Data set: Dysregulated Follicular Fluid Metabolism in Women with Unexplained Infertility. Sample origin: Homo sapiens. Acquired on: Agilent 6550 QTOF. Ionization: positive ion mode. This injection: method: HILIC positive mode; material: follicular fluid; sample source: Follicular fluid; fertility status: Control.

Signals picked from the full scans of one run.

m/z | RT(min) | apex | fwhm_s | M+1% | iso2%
114.0539 | 8.06 | 1.5e3 | 20 | - | -
313.0351 | 8.06 | 1.4e3 | 34 | - | -
185.0626 | 8.06 | 1.2e3 | 49 | - | -
127.0217 | 8.06 | 9.7e2 | 20 | - | -
246.0938 | 8.13 | 7.3e3 | 17 | - | -
522.1974 | 8.13 | 6.3e3 | 17 | - | -
325.1100 | 8.13 | 5.4e3 | 13 | - | -
120.0792 | 8.13 | 5.4e3 | 42 | - | -
219.0840 | 8.13 | 2.8e3 | 34 | - | -
120.0101 | 8.13 | 2.1e3 | 31 | - | -
186.0734 | 8.13 | 1.8e3 | 20 | - | -
133.0954 | 8.13 | 1.7e3 | 38 | - | -
127.0376 | 8.13 | 1.4e3 | 31 | - | -
155.0501 | 8.13 | 9.1e2 | 31 | - | -
145.0468 | 8.13 | 8.6e2 | 31 | - | -
421.0527 | 8.13 | 8.5e2 | 16 | - | -
109.0274 | 8.13 | 7.8e2 | 31 | - | -
198.0954 | 8.19 | 2.2e3 | 31 | - | -
346.2186 | 8.19 | 1.8e3 | 21 | - | -
233.0818 | 8.19 | 1.7e3 | 38 | - | -
302.0680 | 8.19 | 1.1e3 | 31 | - | -
353.1267 | 8.19 | 8.4e2 | 57 | - | -
132.1000 | 8.19 | 7.3e2 | 31 | - | -
172.0567 | 8.28 | 9.5e2 | 28 | - | -
106.0489 | 8.28 | 8.4e2 | 31 | - | -
282.0312 | 8.28 | 6.3e2 | 21 | - | -
250.0887 | 8.34 | 8.5e3 | 15 | - | -
259.0902 | 8.34 | 6.1e3 | 20 | - | -
295.1111 | 8.34 | 5.7e3 | 18 | - | -
277.1005 | 8.34 | 4.1e3 | 24 | - | -
268.1005 | 8.34 | 3.6e3 | 20 | - | -
232.0790 | 8.34 | 2.6e3 | 20 | - | -
211.0698 | 8.34 | 2.3e3 | 20 | - | -
222.0822 | 8.34 | 9.0e2 | 29 | - | -
184.0586 | 8.42 | 6.4e3 | 15 | - | -
277.1369 | 8.42 | 3.5e3 | 27 | - | -
200.1005 | 8.42 | 3.4e3 | 15 | - | -
278.1194 | 8.42 | 1.5e3 | 42 | - | -
344.2046 | 8.42 | 1.1e3 | 44 | - | -
173.0896 | 8.42 | 8.9e2 | 22 | - | -
365.1878 | 8.42 | 7.5e2 | 18 | - | -
303.1646 | 8.42 | 6.1e2 | 31 | - | -
253.1618 | 8.42 | 4.0e2 | 25 | - | -
217.1273 | 8.47 | 8.4e3 | 19 | - | -
173.1374 | 8.47 | 7.6e3 | 19 | - | -
114.0905 | 8.47 | 4.5e3 | 19 | - | -
257.1574 | 8.47 | 1.9e3 | 22 | - | -
223.0735 | 8.47 | 1.7e3 | 75 | - | -
259.1255 | 8.47 | 1.4e3 | 27 | - | -
441.1412 | 8.47 | 1.3e3 | 14 | - | -
229.0965 | 8.47 | 7.1e2 | 36 | - | -
446.0491 | 8.47 | 6.7e2 | 64 | - | -
245.0939 | 8.47 | 6.5e2 | 24 | - | -
101.0949 | 8.52 | 7.6e2 | 38 | - | -
173.9966 | 8.52 | 4.5e2 | 17 | - | -
499.0510 | 8.52 | 3.7e2 | 28 | - | -
311.1625 | 8.59 | 1.2e3 | 32 | - | -
127.0483 | 8.59 | 7.5e2 | 28 | - | -
335.1548 | 8.59 | 7.3e2 | 34 | - | -
717.0537 | 8.59 | 5.0e2 | 42 | - | -
334.1427 | 8.59 | 4.6e2 | 33 | - | -
689.2048 | 8.65 | 4.0e3 | 14 | 30 | -
332.1457 | 8.65 | 2.8e3 | 42 | - | -
256.1220 | 8.65 | 1.1e3 | 17 | - | -
292.1549 | 8.65 | 6.9e2 | 21 | - | -
353.1632 | 8.65 | 5.5e2 | 14 | - | -
319.1625 | 8.65 | 5.4e2 | 17 | - | -
202.1047 | 8.71 | 3.4e3 | 47 | - | -
269.1211 | 8.71 | 3.1e3 | 11 | - | -
198.0901 | 8.71 | 1.8e3 | 13 | - | -
184.0955 | 8.71 | 1.7e3 | 39 | - | -
168.1104 | 8.71 | 6.5e2 | 25 | - | -
458.3426 | 8.71 | 5.6e2 | 28 | - | -
112.1104 | 8.71 | 5.4e2 | 22 | - | -
142.0847 | 8.76 | 6.0e2 | 39 | - | -
324.0886 | 8.76 | 3.9e2 | 24 | - | -
457.1985 | 8.88 | 2.0e3 | 15 | - | -
278.1199 | 9.02 | 2.1e3 | 23 | - | -
274.1367 | 9.12 | 7.5e3 | 22 | - | -
263.0108 | 9.12 | 6.9e3 | 18 | - | -
256.1263 | 9.12 | 5.7e3 | 27 | 16 | -
284.9923 | 9.12 | 5.2e3 | 18 | - | -
190.0951 | 9.12 | 4.9e3 | 22 | - | -
282.1066 | 9.12 | 4.6e3 | 27 | - | -
151.9811 | 9.12 | 2.9e3 | 18 | - | -
152.0785 | 9.12 | 2.0e3 | 30 | - | -
358.9151 | 9.12 | 1.8e3 | 18 | - | -
165.0547 | 9.12 | 1.4e3 | 55 | - | -
150.0568 | 9.12 | 1.3e3 | 70 | - | -
340.1085 | 9.12 | 1.2e3 | 19 | - | -
280.0319 | 9.12 | 1.1e3 | 56 | - | -
423.1051 | 9.12 | 1.0e3 | 18 | - | -
422.0998 | 9.12 | 6.8e2 | 19 | - | -
372.2390 | 9.12 | 6.5e2 | 116 | - | -
174.0850 | 9.12 | 6.4e2 | 53 | - | -
147.0455 | 9.17 | 5.8e3 | 59 | - | -
250.9852 | 9.17 | 5.3e3 | 58 | - | -
306.9742 | 9.17 | 5.2e3 | 18 | - | -
281.0286 | 9.17 | 3.3e3 | 69 | - | -
262.0702 | 9.17 | 3.2e3 | 62 | - | -
250.0771 | 9.17 | 3.0e3 | 55 | - | -
237.0230 | 9.17 | 2.9e3 | 55 | - | -
455.1140 | 9.17 | 2.7e3 | 42 | - | -
141.0349 | 9.17 | 2.7e3 | 55 | - | -
217.0480 | 9.17 | 2.5e3 | 51 | - | -
251.0319 | 9.17 | 2.5e3 | 47 | - | -
471.2141 | 9.17 | 2.3e3 | 18 | 30 | -
359.0040 | 9.17 | 2.2e3 | 34 | - | -
150.0265 | 9.17 | 2.1e3 | 51 | - | -
323.1724 | 9.17 | 1.9e3 | 51 | - | -
340.9953 | 9.17 | 1.8e3 | 47 | - | -
364.9322 | 9.17 | 1.8e3 | 18 | - | -
333.1054 | 9.17 | 1.8e3 | 47 | - | -
313.0353 | 9.17 | 1.6e3 | 38 | - | -
104.9991 | 9.17 | 1.5e3 | 51 | - | -
417.0075 | 9.17 | 1.4e3 | 26 | - | -
362.0928 | 9.17 | 1.2e3 | 47 | - | -
319.0756 | 9.17 | 1.2e3 | 52 | - | -
134.0277 | 9.17 | 1.2e3 | 59 | - | -
339.0307 | 9.17 | 1.1e3 | 58 | - | -
260.1058 | 9.17 | 1.1e3 | 52 | - | -
565.5604 | 9.17 | 1.0e3 | 62 | - | -
238.9823 | 9.17 | 9.4e2 | 58 | - | -
412.0529 | 9.17 | 8.5e2 | 44 | - | -
143.0513 | 9.17 | 8.1e2 | 66 | - | -
120.9937 | 9.17 | 8.0e2 | 58 | - | -
109.0749 | 9.17 | 7.9e2 | 88 | - | -
227.1172 | 9.17 | 7.0e2 | 29 | - | -
256.2608 | 9.17 | 6.9e2 | 59 | - | -
488.3894 | 9.17 | 6.8e2 | 33 | - | -
269.9735 | 9.17 | 6.8e2 | 64 | - | -
187.0766 | 9.25 | 3.0e3 | 62 | - | -
246.0778 | 9.25 | 2.2e3 | 66 | - | -
640.3624 | 9.25 | 1.6e3 | 17 | - | -
139.0228 | 9.25 | 1.4e3 | 59 | - | -
187.1054 | 9.25 | 1.3e3 | 27 | - | -
101.0041 | 9.25 | 1.2e3 | 62 | - | -
176.0363 | 9.25 | 1.0e3 | 56 | - | -
147.0089 | 9.25 | 9.9e2 | 55 | - | -
167.0344 | 9.25 | 8.0e2 | 57 | - | -
169.0642 | 9.25 | 7.8e2 | 44 | - | -
365.2160 | 9.25 | 7.1e2 | 47 | - | -
303.1334 | 9.25 | 6.8e2 | 84 | - | -
164.0419 | 9.25 | 6.4e2 | 59 | - | -
201.1205 | 9.25 | 6.3e2 | 27 | - | -
115.0194 | 9.31 | 2.8e3 | 55 | - | -
618.3780 | 9.31 | 1.5e3 | 20 | - | -
259.1078 | 9.31 | 1.3e3 | 59 | - | -
638.3482 | 9.31 | 1.3e3 | 16 | - | -
189.0711 | 9.31 | 1.0e3 | 24 | - | -
255.0331 | 9.31 | 9.8e2 | 41 | - | -
324.1916 | 9.31 | 8.5e2 | 64 | - | -
106.9779 | 9.31 | 8.2e2 | 36 | - | -
151.0840 | 9.31 | 7.8e2 | 105 | - | -
211.1456 | 9.31 | 6.5e2 | 46 | - | -
293.0879 | 9.31 | 6.5e2 | 30 | - | -
376.1865 | 9.31 | 6.0e2 | 96 | - | -
118.0003 | 9.39 | 2.0e3 | 60 | - | -
616.3626 | 9.39 | 1.8e3 | 19 | - | -
150.1105 | 9.39 | 1.2e3 | 68 | - | -
682.3739 | 9.39 | 1.2e3 | 19 | - | -
180.1003 | 9.39 | 1.1e3 | 34 | - | -
305.0648 | 9.39 | 8.1e2 | 59 | - | -
454.1191 | 9.39 | 8.0e2 | 33 | - | -
290.1189 | 9.39 | 7.9e2 | 24 | - | -
136.0591 | 9.39 | 7.5e2 | 46 | - | -
127.0719 | 9.39 | 7.4e2 | 34 | - | -
424.6750 | 9.39 | 7.2e2 | 47 | - | -
111.0089 | 9.39 | 7.1e2 | 33 | - | -
426.6725 | 9.39 | 6.6e2 | 37 | - | -
282.2764 | 9.39 | 6.6e2 | 47 | - | -
635.4492 | 9.39 | 5.9e2 | 51 | - | -
341.3008 | 9.39 | 5.7e2 | 36 | - | -
482.2596 | 9.39 | 5.7e2 | 87 | - | -
540.5285 | 9.39 | 5.6e2 | 25 | - | -
232.0767 | 9.39 | 5.2e2 | 51 | - | -
173.0607 | 9.45 | 4.9e3 | 55 | 18 | -
181.0839 | 9.45 | 4.1e3 | 47 | - | -
419.3114 | 9.45 | 3.2e3 | 56 | - | -
201.0979 | 9.45 | 2.5e3 | 56 | - | -
391.2797 | 9.45 | 2.1e3 | 55 | 31 | -
254.1035 | 9.45 | 1.8e3 | 59 | - | -
170.0590 | 9.45 | 1.7e3 | 47 | - | -
161.0244 | 9.45 | 1.7e3 | 63 | - | -
335.1786 | 9.45 | 1.0e3 | 115 | - | -
144.0782 | 9.45 | 9.9e2 | 59 | - | -
333.1786 | 9.45 | 9.8e2 | 46 | - | -
152.0424 | 9.45 | 9.4e2 | 46 | - | -
254.1400 | 9.45 | 9.2e2 | 66 | - | -
138.0534 | 9.45 | 9.0e2 | 56 | - | -
261.1264 | 9.45 | 8.7e2 | 67 | - | -
143.0614 | 9.45 | 8.5e2 | 74 | - | -
115.0521 | 9.45 | 7.9e2 | 29 | - | -
201.0730 | 9.45 | 7.9e2 | 51 | - | -
381.2939 | 9.45 | 7.4e2 | 33 | - | -
302.3016 | 9.45 | 7.4e2 | 65 | - | -
148.0448 | 9.45 | 7.3e2 | 33 | - | -
121.0758 | 9.45 | 7.0e2 | 76 | - | -
170.1230 | 9.45 | 6.9e2 | 61 | - | -
293.1133 | 9.45 | 6.7e2 | 100 | - | -
658.5043 | 9.45 | 6.3e2 | 92 | - | -
325.1744 | 9.45 | 6.2e2 | 33 | - | -
464.2499 | 9.45 | 6.1e2 | 68 | - | -
512.4111 | 9.45 | 4.8e2 | 32 | - | -
133.0295 | 9.52 | 6.6e3 | 55 | - | -
171.0458 | 9.52 | 3.0e3 | 51 | - | -
219.1008 | 9.52 | 2.7e3 | 55 | - | -
120.0102 | 9.52 | 2.4e3 | 51 | - | -
129.0349 | 9.52 | 2.1e3 | 51 | - | -
296.1292 | 9.52 | 1.7e3 | 55 | - | -
134.0697 | 9.52 | 1.6e3 | 58 | - | -
222.0770 | 9.52 | 1.6e3 | 51 | - | -
253.0829 | 9.52 | 1.6e3 | 26 | - | -
202.2252 | 9.52 | 1.2e3 | 53 | - | -
366.7170 | 9.52 | 1.2e3 | 51 | - | -
146.0588 | 9.52 | 1.2e3 | 52 | - | -
238.0620 | 9.52 | 1.1e3 | 36 | - | -
156.1106 | 9.52 | 1.1e3 | 29 | - | -
193.1306 | 9.52 | 9.9e2 | 55 | - | -
367.1671 | 9.52 | 9.5e2 | 62 | - | -
230.1371 | 9.52 | 8.4e2 | 79 | - | -
313.2701 | 9.52 | 8.4e2 | 51 | - | -
194.0818 | 9.52 | 7.8e2 | 71 | - | -
538.5330 | 9.52 | 7.2e2 | 60 | - | -
441.2935 | 9.52 | 7.1e2 | 33 | - | -
256.8181 | 9.52 | 6.6e2 | 52 | - | -
233.1180 | 9.52 | 6.5e2 | 71 | - | -
640.5304 | 9.52 | 6.3e2 | 49 | - | -
417.1759 | 9.52 | 6.0e2 | 68 | - | -
287.1029 | 9.52 | 6.0e2 | 42 | - | -
327.1724 | 9.52 | 5.8e2 | 33 | - | -
137.0681 | 9.52 | 5.4e2 | 38 | - | -
302.9095 | 9.52 | 4.9e2 | 43 | - | -
121.0305 | 9.57 | 4.3e3 | 55 | - | -
247.1058 | 9.57 | 3.7e3 | 51 | 25 | -
361.0909 | 9.57 | 3.5e3 | 55 | - | -
338.3379 | 9.57 | 2.9e3 | 51 | - | -
205.0873 | 9.57 | 2.4e3 | 55 | - | -
145.0297 | 9.57 | 2.3e3 | 56 | - | -
126.1004 | 9.57 | 2.2e3 | 73 | - | -
276.0976 | 9.57 | 2.1e3 | 53 | - | -
162.0600 | 9.57 | 1.5e3 | 33 | - | -
132.9927 | 9.57 | 1.4e3 | 63 | - | -
223.0935 | 9.57 | 1.4e3 | 41 | - | -
251.0715 | 9.57 | 1.3e3 | 24 | - | -
229.0954 | 9.57 | 1.1e3 | 42 | - | -
482.4008 | 9.57 | 1.0e3 | 47 | - | -
218.1705 | 9.57 | 9.7e2 | 77 | - | -
360.0939 | 9.57 | 9.3e2 | 55 | - | -
369.3800 | 9.57 | 8.8e2 | 122 | - | -
304.2963 | 9.57 | 8.4e2 | 100 | - | -
192.0149 | 9.57 | 7.7e2 | 37 | - | -
247.1646 | 9.57 | 7.3e2 | 63 | - | -
104.0162 | 9.57 | 7.2e2 | 22 | - | -
145.0963 | 9.57 | 7.2e2 | 20 | - | -
341.9945 | 9.57 | 7.0e2 | 58 | - | -
183.0745 | 9.57 | 6.4e2 | 26 | - | -
353.2624 | 9.57 | 6.3e2 | 36 | - | -
450.2343 | 9.57 | 6.1e2 | 57 | - | -
197.1318 | 9.57 | 5.7e2 | 38 | - | -
129.0642 | 9.57 | 5.7e2 | 34 | - | -
556.4364 | 9.57 | 5.7e2 | 24 | - | -
356.1651 | 9.57 | 4.8e2 | 54 | - | -
188.0690 | 9.66 | 3.4e3 | 55 | - | -
132.0631 | 9.66 | 1.6e3 | 51 | - | -
308.7588 | 9.66 | 1.4e3 | 56 | 60 | -
115.0057 | 9.66 | 1.1e3 | 17 | - | -
191.0365 | 9.66 | 1.0e3 | 120 | - | -
420.3148 | 9.66 | 1.0e3 | 63 | - | -
155.0497 | 9.66 | 7.7e2 | 71 | - | -
311.1947 | 9.66 | 6.7e2 | 37 | - | -
381.1833 | 9.66 | 6.7e2 | 57 | - | -
119.1044 | 9.72 | 1.0e3 | 109 | - | -
151.0035 | 9.72 | 7.9e2 | 21 | - | -
101.0946 | 9.79 | 7.6e2 | 53 | - | -
364.7206 | 9.88 | 3.9e2 | 11 | - | -
448.0454 | 9.92 | 4.8e2 | 53 | - | -
200.9858 | 9.92 | 4.3e2 | 21 | - | -
832.6285 | 9.92 | 3.8e2 | 26 | - | -
419.9705 | 9.94 | 9.5e2 | 43 | - | -
715.0569 | 9.94 | 8.5e2 | 162 | - | -
293.1832 | 9.94 | 3.3e2 | 9 | - | -
446.0487 | 10.03 | 7.2e2 | 67 | - | -
176.9594 | 10.03 | 6.9e2 | 41 | - | -
167.0344 | 10.03 | 6.2e2 | 26 | - | -
180.9011 | 10.03 | 5.3e2 | 19 | - | -
367.1461 | 10.03 | 4.6e2 | 12 | - | -
539.2831 | 10.03 | 3.2e2 | 21 | - | -
711.0631 | 10.05 | 1.0e3 | 162 | - | -
717.0536 | 10.05 | 6.9e2 | 42 | - | -
127.0375 | 10.05 | 5.3e2 | 16 | - | -
362.2134 | 10.05 | 5.1e2 | 13 | - | -
134.8841 | 10.05 | 4.1e2 | 12 | - | -
271.1008 | 10.12 | 1.1e3 | 26 | - | -
129.0629 | 10.12 | 6.2e2 | 12 | - | -
193.1305 | 10.12 | 5.2e2 | 11 | - | -
728.5808 | 10.12 | 3.8e2 | 27 | - | -
252.8457 | 10.12 | 3.7e2 | 16 | - | -
115.1216 | 10.12 | 3.3e2 | 6 | - | -
431.1926 | 10.12 | 2.8e2 | 7 | - | -
296.1126 | 10.14 | 5.3e2 | 20 | - | -
164.0404 | 10.14 | 3.7e2 | 12 | - | -
713.0604 | 10.21 | 9.8e2 | 166 | - | -
152.0451 | 10.21 | 5.6e2 | 20 | - | -
278.1195 | 10.21 | 5.5e2 | 15 | - | -
656.5206 | 10.21 | 4.4e2 | 9 | - | -
216.0838 | 10.21 | 4.2e2 | 22 | - | -
274.9101 | 10.21 | 4.2e2 | 50 | - | -
222.8861 | 10.21 | 4.1e2 | 13 | - | -
213.1581 | 10.23 | 5.2e2 | 20 | - | -
556.4362 | 10.23 | 3.6e2 | 16 | - | -
110.0587 | 10.27 | 1.1e3 | 23 | - | -
444.0521 | 10.27 | 7.1e2 | 61 | - | -
256.1243 | 10.27 | 6.4e2 | 11 | - | -
236.9263 | 10.27 | 5.6e2 | 32 | - | -
267.1093 | 10.27 | 5.5e2 | 25 | - | -
450.6983 | 10.27 | 3.8e2 | 16 | - | -
408.1945 | 10.27 | 3.6e2 | 13 | - | -
596.5065 | 10.27 | 3.3e2 | 13 | - | -
225.0851 | 10.30 | 4.8e2 | 13 | - | -
260.1101 | 10.30 | 4.6e2 | 18 | - | -
165.1374 | 10.30 | 4.5e2 | 11 | - | -
131.0809 | 10.30 | 3.2e2 | 11 | - | -
127.0718 | 10.32 | 4.6e2 | 18 | - | -
335.1788 | 10.36 | 7.4e2 | 19 | - | -
333.1805 | 10.36 | 7.2e2 | 24 | - | -
146.1161 | 10.36 | 6.3e2 | 38 | - | -
251.0482 | 10.36 | 5.8e2 | 26 | - | -
141.0642 | 10.36 | 4.5e2 | 25 | - | -
316.1707 | 10.43 | 1.1e3 | 25 | - | -
252.9280 | 10.43 | 4.6e2 | 32 | - | -
709.0663 | 10.43 | 4.2e2 | 20 | - | -
113.0014 | 10.47 | 1.8e3 | 168 | - | -
316.1729 | 10.47 | 8.2e2 | 23 | - | -
356.1662 | 10.47 | 4.0e2 | 21 | - | -
402.2086 | 10.56 | 1.6e3 | 28 | - | -
144.9802 | 10.56 | 7.4e2 | 91 | - | -
107.0582 | 10.56 | 6.1e2 | 41 | - | -
202.0687 | 10.56 | 4.9e2 | 18 | - | -
403.0796 | 10.62 | 1.1e3 | 16 | - | -
296.8098 | 10.62 | 5.8e2 | 53 | - | -
312.1625 | 10.62 | 4.9e2 | 24 | - | -
415.1635 | 10.68 | 2.3e3 | 16 | - | -
282.1154 | 10.68 | 1.4e3 | 31 | - | -
236.0910 | 10.68 | 1.1e3 | 45 | - | -
308.0886 | 10.68 | 6.4e2 | 57 | - | -
121.0743 | 10.68 | 6.2e2 | 23 | - | -
788.6017 | 10.68 | 4.6e2 | 34 | - | -
328.1360 | 10.74 | 3.2e3 | 29 | - | -
153.0389 | 10.74 | 1.1e3 | 39 | - | -
278.1198 | 10.74 | 8.1e2 | 39 | - | -
332.7849 | 10.74 | 6.2e2 | 61 | - | -
426.6717 | 10.74 | 4.8e2 | 44 | - | -
392.2839 | 10.74 | 4.2e2 | 28 | - | -
274.8270 | 10.83 | 1.1e3 | 129 | - | -
276.8238 | 10.89 | 6.8e2 | 75 | - | -
245.0907 | 10.99 | 4.6e3 | 55 | - | -
127.0484 | 10.99 | 3.7e3 | 21 | - | -
304.1726 | 10.99 | 2.2e3 | 26 | - | -
221.0905 | 10.99 | 1.9e3 | 58 | - | -
255.0324 | 10.99 | 1.0e3 | 48 | - | -
133.0296 | 11.04 | 8.1e3 | 59 | - | -
151.0402 | 11.04 | 7.5e3 | 64 | - | -
147.0455 | 11.04 | 7.1e3 | 67 | 18 | -
298.0494 | 11.04 | 7.0e3 | 17 | - | -
119.0144 | 11.04 | 7.0e3 | 72 | - | -
173.0610 | 11.04 | 5.8e3 | 64 | - | -
193.0510 | 11.04 | 5.6e3 | 59 | 13 | 21
259.0904 | 11.04 | 4.8e3 | 21 | 29 | -
187.0766 | 11.04 | 4.1e3 | 55 | - | -
237.0229 | 11.04 | 4.0e3 | 52 | - | -
141.0349 | 11.04 | 3.7e3 | 59 | - | -
201.0981 | 11.04 | 3.5e3 | 75 | - | -
219.1004 | 11.04 | 3.4e3 | 46 | - | -
157.0748 | 11.04 | 3.3e3 | 58 | - | -
115.0194 | 11.04 | 3.3e3 | 54 | - | -
200.0717 | 11.04 | 3.2e3 | 73 | - | -
171.0459 | 11.04 | 3.1e3 | 63 | - | -
120.0103 | 11.04 | 3.0e3 | 48 | - | -
145.0298 | 11.04 | 2.7e3 | 70 | - | -
359.0052 | 11.04 | 2.0e3 | 44 | - | -
104.9990 | 11.04 | 1.8e3 | 46 | - | -
132.9926 | 11.04 | 1.6e3 | 50 | - | -
412.0527 | 11.04 | 1.3e3 | 136 | - | -
302.0687 | 11.04 | 1.3e3 | 34 | - | -
147.0093 | 11.04 | 1.3e3 | 35 | - | -
547.3974 | 11.04 | 1.0e3 | 48 | - | -
101.0038 | 11.04 | 1.0e3 | 51 | - | -
101.0939 | 11.04 | 9.2e2 | 34 | - | -
104.0161 | 11.04 | 6.8e2 | 21 | - | -
121.0100 | 11.04 | 6.1e2 | 34 | - | -
203.0506 | 11.13 | 8.1e3 | 34 | - | -
132.9712 | 11.13 | 7.8e3 | 95 | - | -
163.0407 | 11.13 | 5.7e3 | 64 | 14 | -
134.9680 | 11.13 | 3.2e3 | 108 | - | -
205.0861 | 11.13 | 2.9e3 | 76 | - | -
103.0195 | 11.13 | 2.5e3 | 67 | - | -
340.9955 | 11.13 | 2.2e3 | 43 | - | -
129.0349 | 11.13 | 2.1e3 | 54 | - | -
230.1031 | 11.13 | 1.9e3 | 71 | - | -
